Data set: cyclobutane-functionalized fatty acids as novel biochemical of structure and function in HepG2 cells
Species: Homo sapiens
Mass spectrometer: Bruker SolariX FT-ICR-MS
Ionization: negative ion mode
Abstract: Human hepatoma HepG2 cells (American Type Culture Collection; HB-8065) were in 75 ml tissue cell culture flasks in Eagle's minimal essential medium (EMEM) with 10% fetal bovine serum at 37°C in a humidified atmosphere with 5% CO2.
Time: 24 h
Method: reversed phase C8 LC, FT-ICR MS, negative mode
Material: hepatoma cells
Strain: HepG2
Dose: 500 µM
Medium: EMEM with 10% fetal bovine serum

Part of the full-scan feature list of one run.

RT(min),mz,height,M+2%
24.72,253.526,1.8e5,-
24.73,873.525,7.0e5,22
24.75,899.539,4.0e5,-
24.76,911.538,5.0e5,-
24.76,685.538,2.3e5,-
24.76,787.568,2.2e5,-
24.78,747.500,4.0e6,12
24.78,249.182,2.5e5,-
24.78,563.331,2.3e5,-
24.79,786.527,4.4e5,-
24.81,834.506,1.8e6,-
24.82,786.545,6.0e6,11
24.82,683.532,1.5e6,-
24.82,262.198,3.6e5,-
24.84,1012.591,3.1e5,-
24.84,645.437,2.0e5,-
24.85,709.546,7.8e5,12
24.85,773.515,3.6e5,-
24.87,762.489,3.8e6,14
24.88,254.179,2.1e5,-
24.90,1038.604,2.3e5,-
24.94,788.503,4.0e6,15
24.96,262.851,2.4e5,-
24.96,848.557,1.8e5,-
24.97,913.553,4.5e5,25
24.97,295.868,3.6e5,-
25.06,1776.007,2.7e5,58
25.08,887.539,1.7e7,17
25.08,295.868,1.0e6,-
25.08,443.793,2.6e5,-
25.08,711.562,1.8e5,-
25.09,582.500,2.0e6,8
25.09,712.476,6.1e5,-
25.09,1626.992,2.3e5,-
25.11,975.719,2.2e5,-
25.11,1654.016,2.1e5,-
25.12,950.613,3.7e5,-
25.18,788.561,8.4e5,16
25.18,811.511,4.0e5,-
25.20,246.178,8.3e5,-
